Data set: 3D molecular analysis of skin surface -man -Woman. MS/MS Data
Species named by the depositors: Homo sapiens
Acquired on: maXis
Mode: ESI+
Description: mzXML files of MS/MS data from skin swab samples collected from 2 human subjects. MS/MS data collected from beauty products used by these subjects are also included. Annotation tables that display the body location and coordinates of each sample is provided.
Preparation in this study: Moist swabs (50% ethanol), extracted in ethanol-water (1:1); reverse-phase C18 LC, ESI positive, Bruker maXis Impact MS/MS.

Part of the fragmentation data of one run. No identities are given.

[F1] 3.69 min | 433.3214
Mass: 122.0681 133.0891 155.0993 166.0837 168.0744 173.0610 187.0704 207.1205 211.0622 226.1788 232.1365 233.1501 236.0973 243.1566 273.1024 279.0618 281.0864 286.1563 287.1670 309.3059 310.1673 312.0414 317.1764 323.8519 325.1458 338.1098 351.0365 379.1828 382.9874 401.1568 412.2152 418.2727 424.2146 431.2161
Relative: 89 56 77 56 57 80 48 56 47 58 68 56 57 52 65 59 56 49 65 56 49 66 54 52 61 57 49 56 76 100 46 52 46 48

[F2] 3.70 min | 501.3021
Mass: 94.0729 122.0682 124.0813 126.0371 151.0401 171.0436 199.1241 243.0761 243.1474 245.1122 264.0721 283.1586 285.1106 287.0828 300.9024 309.1730 309.2115 314.0200 349.1788 358.1442 379.9137 408.0287 409.2434 431.2599 437.1972 439.6845 441.0165 441.1504 442.1571 442.3713 443.1794 444.1559 444.9362 445.3015 468.1602 476.1283
Relative: 5 7 7 6 5 7 7 7 9 5 6 7 5 6 5 9 6 6 5 6 5 6 7 5 6 7 7 100 14 5 7 5 5 7 8 6

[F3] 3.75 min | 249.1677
Mass: 115.0306 123.1170 158.9617 159.1197 177.0072 179.9925 183.8705 187.0163 197.0045 205.1012 209.0496 215.0150 219.0661 226.1432 231.0558 233.1808 243.3028 247.1168
Relative: 72 51 63 25 55 92 12 69 48 28 66 46 66 69 72 63 100 72

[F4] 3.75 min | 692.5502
Mass: 135.0036 173.0586 276.0424 286.1264 297.0289 303.1920 325.1965 338.0628 339.1758 341.1306 353.0941 367.2159 375.1378 375.1935 382.9958 390.0881 403.0885 411.2105 485.9476 504.9959 534.9611 569.3878 595.1451 597.9882 615.3120 623.1779 637.3561 643.2166 649.3524 674.9877 682.8993 689.8998 690.2557 690.4005 690.7222 690.9512
Relative: 57 60 67 46 53 53 64 69 49 64 47 74 47 47 69 69 50 50 51 53 51 69 57 51 51 65 47 47 50 49 69 100 49 89 76 67

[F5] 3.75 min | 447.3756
Mass: 95.0850 117.0882 127.0355 133.0882 146.0929 161.0153 177.1105 193.0477 199.1187 215.1259 221.1347 235.1020 237.0494 242.0568 257.0770 271.0993 303.0430 305.9665 306.1927 335.1861 344.8832 350.6978 353.2303 359.0338 359.9203 387.2559 391.2089 402.1183 409.1191 411.2065 412.2603 427.1751 432.2236 433.2667 445.1837
Relative: 49 43 36 47 39 49 100 47 47 53 50 49 34 53 39 51 54 50 58 43 36 55 46 55 32 49 34 42 44 38 36 49 49 85 39

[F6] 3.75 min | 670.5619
Mass: 94.9880 123.1214 153.1185 181.1315 207.0693 219.0366 239.1433 243.1508 249.1098 283.1221 301.1098 324.1711 329.0869 353.1838 358.1408 373.2035 409.1513 460.1616 460.2768 466.8828 478.9986 481.1566 494.2951 503.2580 514.9531 515.3369 529.3246 535.1820 566.6752 573.1782 600.1212 640.2477 661.0153 662.0338 667.3821 668.3901
Relative: 100 61 72 75 61 74 89 90 62 87 72 67 75 87 57 66 61 64 57 57 62 61 90 72 64 59 64 61 66 61 64 66 70 80 85 87

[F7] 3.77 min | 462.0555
Mass: 117.0897 132.0515 133.0859 134.0919 139.0773 139.1008 145.8885 148.0813 155.0984 157.1007 177.1102 178.1207 190.1174 199.1261 221.1376 243.1532 244.1667 254.1376 265.1628 284.7951 298.1650 307.1601 307.6742 309.1866 309.2153 349.1716 351.2681 377.1925 425.1336 440.1031 443.3683 446.9535 449.1689 452.7224 459.2799 460.2725
Relative: 38 39 49 38 44 41 38 45 91 38 89 38 50 100 82 52 38 43 62 49 47 58 52 38 39 60 42 50 48 44 43 44 40 50 42 43

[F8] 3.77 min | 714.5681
Mass: 131.0769 193.9971 205.0556 207.0635 243.0608 292.0977 297.1111 299.0830 315.1178 331.1112 411.1620 464.0924 501.1310 502.1828 508.1755 577.2057 602.6584 616.2204 620.9911 628.6305 651.2431 651.2805 651.9255 653.3080 665.2783 667.2043 692.9138 698.1561 710.9265 711.1493 711.3934 711.9195 712.4136 712.4469 712.9174 712.9758
Relative: 28 33 24 27 26 28 24 24 25 26 30 23 28 34 23 23 34 30 51 31 25 41 35 23 24 29 23 30 27 33 45 100 52 38 47 27

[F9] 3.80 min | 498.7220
Mass: 124.0769 131.0746 133.0869 139.0468 189.0899 221.1323 241.1907 249.1505 254.1407 271.0894 298.1615 323.8343 353.1874 368.2498 405.2444 421.8578 461.2505 461.3316 476.6975 479.2553 488.5652 489.2075 489.9471 491.2804 491.6002 492.2950 493.9853 494.9543 496.5891 496.9480
Relative: 59 58 53 54 68 81 59 70 73 100 65 70 64 54 59 70 56 54 60 54 72 99 68 57 63 64 59 63 57 64

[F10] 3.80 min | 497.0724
Mass: 124.0836 151.0426 166.0865 177.1167 211.0306 221.1353 230.1583 232.1276 235.8194 237.0554 252.1569 254.1312 257.8112 265.1619 270.0879 303.3096 313.7097 329.8705 331.1981 338.1395 367.8757 401.4761 402.1820 416.8054 419.2463 442.1959 489.2867 491.2768 491.9531 492.2901 495.2750
Relative: 59 56 47 84 68 51 51 58 62 48 58 47 61 55 73 56 66 47 61 56 74 52 47 52 47 47 77 65 46 60 100

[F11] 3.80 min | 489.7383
Mass: 99.0426 108.9852 133.0823 146.0928 155.0987 157.1829 177.1118 199.1252 219.1426 223.1489 227.1526 234.1479 237.0861 243.1490 287.1882 294.8347 298.9694 303.0914 305.8933 319.1536 327.1620 370.0849 433.1216 435.2277 473.2241 480.9295 483.7218 487.1895 488.1958
Relative: 52 58 97 56 67 52 77 100 45 49 77 54 47 77 72 63 70 65 61 58 52 56 47 45 52 61 46 45 48

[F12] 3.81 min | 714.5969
Mass: 102.0653 167.0752 210.9526 221.1353 227.0926 239.1647 314.6975 323.9525 331.1350 341.1464 341.1721 343.1080 359.2184 366.9375 371.1076 375.1664 389.1532 399.1512 426.2337 429.8729 466.1435 477.6667 485.7983 506.2932 532.8690 536.1535 537.2090 545.5098 613.6791 621.1149 621.9780 626.7211 652.1895 672.6993 712.4390 712.9118
Relative: 90 80 83 82 83 93 70 58 73 57 85 72 60 57 65 65 72 58 67 92 87 100 75 90 65 80 70 73 77 73 60 57 63 70 70 75
